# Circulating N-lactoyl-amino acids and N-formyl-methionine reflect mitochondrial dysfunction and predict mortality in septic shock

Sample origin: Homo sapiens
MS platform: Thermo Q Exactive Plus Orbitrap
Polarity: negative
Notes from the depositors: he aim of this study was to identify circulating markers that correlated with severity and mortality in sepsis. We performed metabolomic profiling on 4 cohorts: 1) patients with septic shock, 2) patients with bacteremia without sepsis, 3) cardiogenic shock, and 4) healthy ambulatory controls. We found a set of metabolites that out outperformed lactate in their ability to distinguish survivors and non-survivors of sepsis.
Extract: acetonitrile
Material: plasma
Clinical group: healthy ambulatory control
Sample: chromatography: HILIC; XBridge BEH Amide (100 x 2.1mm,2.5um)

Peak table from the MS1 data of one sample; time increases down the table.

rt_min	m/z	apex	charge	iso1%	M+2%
1.47	181.135	1.4e5	-	-	-
1.47	212.835	1.3e5	-	-	-
1.47	219.139	1.2e5	-	-	-
1.47	235.134	1.2e5	-	-	-
1.47	345.244	9.7e4	-	-	-
1.47	891.595	8.4e4	-	-	-
1.49	130.931	6.4e5	-	-	-
1.49	369.115	5.5e5	1	22	-
1.49	127.897	3.3e5	-	-	-
1.49	132.929	3.3e5	-	-	-
1.49	852.613	2.7e5	1	53	18
1.49	824.582	2.6e5	1	82	-
1.49	149.133	2.5e5	-	-	-
1.49	243.197	2.2e5	-	-	-
1.49	331.192	1.8e5	-	-	-
1.49	851.596	1.8e5	-	-	-
1.49	368.119	1.5e5	-	-	-
1.49	291.197	1.2e5	-	-	-
1.49	849.577	1.2e5	-	-	-
1.49	287.223	1.0e5	-	-	-
1.49	242.140	8.2e4	-	-	-
1.49	423.240	8.0e4	-	-	-
1.49	383.256	7.1e4	-	-	-
1.49	140.035	4.9e4	-	-	-
1.49	298.120	3.8e4	-	-	-
1.51	221.155	6.8e5	1	13	-
1.51	838.561	6.5e5	1	51	-
1.51	772.529	5.8e5	1	50	-
1.51	241.181	5.4e5	1	17	-
1.51	593.479	3.4e5	1	45	-
1.51	309.171	2.9e5	-	-	-
1.51	220.147	2.7e5	-	-	-
1.51	93.035	2.1e5	-	-	-
1.51	826.596	1.8e5	-	-	-
1.51	473.364	1.5e5	-	-	-
1.51	847.560	1.5e5	-	-	-
1.51	162.020	1.3e5	-	-	-
1.51	196.025	1.1e5	-	-	-
1.51	404.208	9.9e4	-	-	-
1.51	257.046	9.1e4	-	-	-
1.51	854.589	7.2e4	-	-	-
1.51	195.033	5.6e4	-	-	-
1.51	165.067	4.6e4	-	-	-
1.51	148.924	4.6e4	-	-	-
1.53	239.165	6.6e5	1	15	-
1.53	774.544	6.3e5	1	52	-
1.53	173.072	4.1e5	1	11	-
1.53	720.498	3.8e5	-	-	-
1.53	823.561	3.8e5	-	-	-
1.53	776.559	2.9e5	1	46	-
1.53	790.538	2.9e5	1	62	-
1.53	445.333	2.7e5	1	26	-
1.53	591.464	2.3e5	1	43	-
1.53	595.495	1.3e5	1	55	-
1.53	146.926	9.7e4	-	-	-
1.53	187.055	9.2e4	-	-	-
1.53	353.234	9.1e4	-	-	-
1.53	821.544	6.6e4	-	-	-
1.53	371.317	6.0e4	-	-	-
1.53	257.213	5.9e4	-	-	-
1.53	279.197	5.9e4	-	-	-
1.53	545.421	5.2e4	-	-	-
1.53	519.406	4.6e4	-	-	-
1.55	429.301	7.8e5	1	32	-
1.55	724.528	6.7e5	1	38	-
1.55	764.523	6.3e5	1	42	-
1.55	738.509	5.8e5	1	45	-
1.55	385.169	3.7e5	1	21	-
1.55	698.513	3.7e5	-	-	-
1.55	726.545	3.5e5	1	40	-
1.55	740.524	3.2e5	-	-	-
1.55	814.561	2.6e5	1	55	-
1.55	90.734	2.5e5	-	-	-
1.55	147.118	2.2e5	-	-	-
1.55	827.595	2.0e5	-	-	-
1.55	284.223	2.0e5	-	-	-
1.55	342.265	1.9e5	-	-	-
1.55	135.056	1.7e5	-	-	-
1.55	171.012	1.7e5	-	-	-
1.55	591.391	1.2e5	-	-	-
1.55	778.574	1.1e5	-	-	-
1.55	90.845	1.1e5	-	-	-
1.55	425.255	1.0e5	-	-	-
1.55	830.592	9.9e4	-	-	-
1.55	489.322	9.6e4	-	-	-
1.55	700.527	8.7e4	-	-	-
1.55	181.123	8.3e4	-	-	-
1.55	802.564	7.9e4	-	-	-
1.55	443.317	6.6e4	-	-	-
1.55	517.390	6.5e4	-	-	-
1.55	152.986	6.3e4	-	-	-
1.55	589.447	5.1e4	-	-	-
1.57	195.103	7.9e5	1	13	-
1.57	799.561	7.3e5	1	45	27
1.57	279.614	4.1e5	2	32	-
1.57	337.239	3.9e5	1	23	-
1.57	742.539	3.4e5	1	52	-
1.57	225.125	1.6e5	-	-	-
1.57	335.223	7.8e4	-	-	-
1.57	207.103	7.1e4	-	-	-
1.57	228.124	6.7e4	-	-	-
1.57	295.808	6.1e4	-	-	-
1.57	788.546	5.8e4	-	-	-
1.57	227.165	5.2e4	-	-	-
1.59	148.040	7.6e5	-	-	-
1.59	215.165	6.6e5	-	-	-
1.59	121.102	6.3e5	-	-	-
1.59	115.076	5.5e5	-	-	-
1.59	191.108	4.9e5	1	12	-
1.59	85.005	4.7e5	-	-	-
1.59	167.035	4.2e5	-	-	-
1.59	387.185	3.2e5	-	-	-
1.59	265.181	2.5e5	-	-	-
1.59	227.997	1.6e5	-	-	-
1.59	315.254	1.4e5	-	-	-
1.59	148.973	1.4e5	-	-	-
1.59	537.416	1.3e5	-	-	-
1.59	247.072	1.2e5	-	-	-
1.59	217.062	8.7e4	-	-	-
1.59	219.066	8.4e4	-	-	-
1.59	251.129	7.7e4	-	-	-
1.59	169.087	5.5e4	-	-	-
1.59	177.092	4.9e4	-	-	-
1.61	151.040	7.8e5	-	-	-
1.61	761.581	7.8e5	1	50	-
1.61	211.134	6.4e5	-	-	-
1.61	201.150	5.7e5	-	-	-
1.61	759.566	5.6e5	1	47	-
1.61	253.145	4.3e5	-	-	-
1.61	221.082	4.2e5	-	-	-
1.61	173.118	4.1e5	-	-	-
1.61	155.108	4.0e5	-	-	-
1.61	314.103	3.5e5	-	-	-
1.61	82.954	3.2e5	-	-	-
1.61	507.273	3.2e5	-	-	-
1.61	509.289	2.7e5	-	-	-
1.61	189.096	2.5e5	-	-	-
1.61	311.223	2.2e5	-	-	-
1.61	861.550	2.2e5	1	49	-
1.61	199.134	2.1e5	-	-	-
1.61	171.103	2.1e5	-	-	-
1.61	153.103	1.8e5	-	-	-
1.61	151.051	1.7e5	-	-	-
1.61	181.087	1.7e5	-	-	-
1.61	347.077	1.6e5	-	-	-
1.61	191.034	1.4e5	-	-	-
1.61	79.781	1.3e5	-	-	-
1.61	233.067	1.3e5	-	-	-
1.61	426.123	1.3e5	-	-	-
1.61	229.181	1.3e5	-	-	-
1.61	313.239	1.2e5	-	-	-
1.61	199.098	1.1e5	-	-	-
1.61	197.049	9.5e4	-	-	-
1.61	84.951	9.4e4	-	-	-
1.61	201.113	8.7e4	-	-	-
1.61	147.082	8.3e4	-	-	-
1.61	341.270	7.9e4	-	-	-
1.61	219.078	7.6e4	-	-	-
1.61	355.286	7.1e4	-	-	-
1.61	279.099	6.5e4	-	-	-
1.61	153.092	5.3e4	-	-	-
1.61	255.197	3.9e4	-	-	-
1.61	94.030	3.8e4	-	-	-
1.63	227.202	5.0e5	-	-	-
1.63	449.182	4.8e5	1	24	-
1.63	85.030	3.1e5	-	-	-
1.63	138.056	1.8e5	-	-	-
1.63	733.550	1.8e5	-	-	-
1.63	189.056	1.6e5	-	-	-
1.63	341.101	1.6e5	-	-	-
1.63	787.596	1.5e5	-	-	-
1.63	207.066	1.0e5	-	-	-
1.63	828.598	6.5e4	-	-	-
1.63	134.061	5.9e4	-	-	-
1.63	108.046	5.4e4	-	-	-
1.63	171.020	4.2e4	-	-	-
1.63	127.015	3.8e4	-	-	-
1.65	134.895	8.2e5	-	-	-
1.65	263.129	6.1e5	1	13	-
1.65	211.059	3.2e5	-	-	-
1.65	464.315	1.9e5	-	-	-
1.65	439.374	1.5e5	-	-	-
1.65	197.082	1.3e5	-	-	-
1.65	608.393	1.2e5	-	-	-
1.65	281.100	8.9e4	-	-	-
1.65	225.186	8.3e4	-	-	-
1.65	819.556	8.3e4	-	-	-
1.65	132.900	5.2e4	-	-	-
1.65	217.988	5.0e4	-	-	-
1.65	792.576	3.7e4	-	-	-
1.67	177.040	4.9e5	-	-	-
1.67	626.346	4.5e5	1	35	-
1.67	209.082	2.9e5	-	-	-
1.67	652.420	2.4e5	1	33	-
1.67	628.362	1.6e5	-	-	-
1.67	125.900	1.2e5	-	-	-
1.67	213.186	8.5e4	-	-	-
1.67	539.355	7.9e4	-	-	-
1.67	200.093	7.7e4	-	-	-
1.67	317.103	7.4e4	-	-	-
1.67	297.124	7.0e4	-	-	-
1.67	231.077	5.4e4	-	-	-
1.67	99.045	4.4e4	-	-	-
1.67	163.025	3.0e4	-	-	-
1.69	585.331	7.1e5	1	29	-
1.69	481.281	2.9e5	-	-	-
1.69	136.891	2.6e5	-	-	-
1.69	584.357	2.6e5	-	-	-
1.69	382.115	2.5e5	-	-	-
1.69	129.105	2.5e5	-	-	-
1.69	508.340	1.9e5	-	-	-
1.69	585.354	1.9e5	1	46	-
1.69	129.039	1.6e5	-	-	-
1.69	650.404	1.5e5	-	-	-
1.69	462.299	1.3e5	-	-	-
1.69	672.389	1.3e5	-	-	-
1.69	129.071	1.2e5	-	-	-
1.69	604.326	9.1e4	-	-	-
1.69	223.170	8.9e4	-	-	-
1.69	605.324	8.7e4	-	-	-
1.69	211.098	5.5e4	-	-	-
1.69	138.019	5.5e4	-	-	-
1.69	253.135	5.4e4	-	-	-
1.71	568.362	8.0e5	1	28	-
1.71	600.331	5.8e5	-	-	-
1.71	504.309	4.1e5	1	29	-
1.71	648.389	3.2e5	1	36	-
1.71	449.255	2.4e5	-	-	-
1.71	506.325	2.3e5	-	-	-
1.71	526.294	1.8e5	-	-	-
1.71	583.338	1.8e5	-	-	-
1.71	564.331	1.6e5	-	-	-
1.71	566.346	1.5e5	-	-	-
1.71	129.008	1.2e5	-	-	-
1.71	528.309	1.1e5	-	-	-
1.71	566.384	9.4e4	-	-	-
1.71	135.895	8.5e4	-	-	-
1.71	110.958	6.1e4	-	-	-
1.71	433.236	6.1e4	-	-	-
1.71	435.252	5.7e4	-	-	-
1.71	78.959	5.3e4	-	-	-
1.71	160.868	2.9e4	-	-	-
1.73	556.326	6.8e5	-	-	-
1.73	624.388	5.3e5	1	35	-
1.73	581.321	3.9e5	1	24	-
1.73	576.331	2.9e5	1	31	-
1.73	409.236	1.2e5	-	-	-
1.73	814.451	8.2e4	-	-	-
1.73	128.072	7.8e4	-	-	-
1.73	502.294	7.2e4	-	-	-
1.73	138.589	6.3e4	-	-	-
1.73	122.000	2.9e4	-	-	-
1.75	557.321	8.0e5	1	30	-
1.75	552.331	7.0e5	1	33	-
1.75	255.631	6.1e5	2	35	-
1.75	73.030	5.8e5	-	-	-
1.75	540.331	4.8e5	1	31	-
1.75	540.366	2.0e5	1	32	-
1.75	535.315	1.2e5	-	-	-
1.75	129.034	8.1e4	-	-	-
1.75	129.077	6.0e4	-	-	-
1.75	169.018	2.9e4	-	-	-
1.77	161.914	1.4e5	-	-	-
1.77	498.263	1.1e5	-	-	-
1.77	377.100	4.1e4	-	-	-
1.77	843.659	3.8e4	-	-	-
1.77	115.921	3.5e4	-	-	-
1.77	244.932	3.4e4	-	-	-
1.79	85.005	7.0e5	-	-	-
1.79	452.279	5.5e5	1	28	-
1.79	129.040	1.3e5	-	-	-
1.79	191.056	6.7e4	-	-	-
1.79	869.675	6.6e4	-	-	-
1.79	162.940	4.9e4	-	-	-
1.79	398.124	3.6e4	-	-	-
1.79	84.029	3.5e4	-	-	-
1.79	158.989	3.2e4	-	-	-
1.79	829.605	3.2e4	-	-	-
1.79	143.991	2.6e4	-	-	-
1.81	526.315	2.6e5	1	30	-
1.81	281.101	1.1e5	-	-	-
1.81	129.106	1.0e5	-	-	-
1.81	214.033	7.6e4	-	-	-
1.81	127.076	6.9e4	-	-	-
1.81	263.023	6.1e4	-	-	-
1.81	509.300	4.4e4	-	-	-
1.81	130.095	3.5e4	-	-	-
1.81	194.043	3.5e4	-	-	-
1.81	152.011	3.3e4	-	-	-
1.81	461.124	3.2e4	-	-	-
1.81	92.975	3.0e4	-	-	-
1.81	745.570	2.9e4	-	-	-
1.81	136.052	2.8e4	-	-	-
1.83	117.030	8.4e5	-	-	-
1.83	394.056	2.6e5	1	16	-
1.83	129.031	1.8e5	-	-	-
1.83	885.550	1.2e5	-	-	-
1.83	125.900	6.8e4	-	-	-
1.83	225.113	5.5e4	-	-	-
1.83	101.981	5.2e4	-	-	-
1.83	474.263	4.9e4	-	-	-
1.83	283.086	4.4e4	-	-	-
1.83	734.554	3.9e4	-	-	-
1.83	137.892	3.3e4	-	-	-
1.85	216.078	1.5e5	-	-	-
1.85	153.019	1.1e5	-	-	-
1.85	172.088	1.0e5	-	-	-
1.85	115.034	5.6e4	-	-	-
1.85	169.048	4.9e4	-	-	-
1.85	243.992	4.4e4	-	-	-
1.85	169.087	3.8e4	-	-	-
1.85	498.290	3.7e4	-	-	-
1.85	197.118	3.6e4	-	-	-
1.85	169.834	3.5e4	-	-	-
1.85	861.549	3.0e4	-	-	-
1.85	223.065	2.9e4	-	-	-
1.85	196.098	2.6e4	-	-	-
1.85	228.205	2.6e4	-	-	-
1.87	213.044	3.2e5	1	8	-
1.87	164.035	1.6e5	-	-	-
1.87	331.061	1.3e5	-	-	-
1.87	367.037	7.0e4	-	-	-
1.87	249.113	6.5e4	-	-	-
1.87	446.087	4.8e4	-	-	-
1.87	449.098	4.4e4	-	-	-
1.87	439.374	3.4e4	-	-	-
1.87	871.690	3.4e4	-	-	-
1.87	199.028	2.8e4	-	-	-
1.87	90.022	2.8e4	-	-	-
1.87	196.942	2.6e4	-	-	-
1.87	240.036	2.5e4	-	-	-
1.89	133.992	1.2e5	-	-	-
1.89	133.051	7.9e4	-	-	-
1.89	175.984	3.9e4	-	-	-
1.89	369.034	3.0e4	-	-	-
1.89	97.030	2.6e4	-	-	-
1.89	482.285	2.6e4	-	-	-
1.91	283.109	8.1e5	1	17	-
1.91	115.046	5.8e4	-	-	-
1.91	268.997	5.5e4	-	-	-
1.91	113.097	4.0e4	-	-	-
1.91	78.986	3.6e4	-	-	-
1.91	225.186	2.9e4	-	-	-
1.91	139.076	2.7e4	-	-	-
1.91	218.049	2.4e4	-	-	-
1.91	445.296	2.4e4	-	-	-
1.93	222.992	1.7e5	-	-	-
1.93	130.066	1.6e5	-	-	-
1.93	584.357	1.3e5	-	-	-
1.93	211.084	8.7e4	-	-	-
1.93	125.900	7.8e4	-	-	-
1.93	199.018	6.6e4	-	-	-
1.93	538.352	5.4e4	-	-	-
1.93	83.037	5.3e4	-	-	-
1.93	206.997	4.4e4	-	-	-
1.93	158.871	4.1e4	-	-	-
1.93	638.404	3.6e4	-	-	-
1.93	611.376	3.5e4	-	-	-
1.93	179.071	2.6e4	-	-	-
1.93	329.233	2.6e4	-	-	-
1.93	253.069	2.5e4	-	-	-
1.95	149.061	1.6e5	-	-	-
1.95	582.341	1.2e5	-	-	-
1.95	160.040	9.0e4	-	-	-
1.95	213.017	6.6e4	-	-	-
1.95	117.929	5.6e4	-	-	-
1.95	155.033	5.2e4	-	-	-
1.95	271.094	4.9e4	-	-	-
1.95	175.025	3.9e4	-	-	-
1.95	176.072	3.8e4	-	-	-
1.95	95.980	3.7e4	-	-	-
1.95	162.020	3.4e4	-	-	-
1.95	154.947	3.0e4	-	-	-
1.95	581.240	2.9e4	-	-	-
1.95	114.056	2.8e4	-	-	-
1.95	100.986	2.8e4	-	-	-
1.95	532.299	2.7e4	-	-	-
1.95	203.129	2.6e4	-	-	-
1.95	116.050	2.5e4	-	-	-
1.95	156.005	2.5e4	-	-	-
1.97	116.929	4.3e5	-	-	-
1.97	145.087	2.2e5	-	-	-
1.97	171.056	1.8e5	-	-	-
1.97	172.958	1.5e5	-	-	-
1.97	464.315	6.6e4	-	-	-
1.97	183.066	5.8e4	-	-	-
1.97	462.299	3.5e4	-	-	-
1.97	130.041	2.6e4	-	-	-
1.99	242.176	3.3e5	1	14	-
1.99	200.129	2.0e5	1	12	-
1.99	197.043	1.4e5	-	-	-
1.99	186.077	9.5e4	-	-	-
1.99	221.067	7.4e4	-	-	-
1.99	136.991	6.8e4	-	-	-
1.99	96.970	6.3e4	-	-	-
1.99	121.041	4.7e4	-	-	-
1.99	143.916	4.2e4	-	-	-
1.99	142.087	4.1e4	-	-	-
1.99	197.093	4.1e4	-	-	-
1.99	201.113	3.9e4	-	-	-
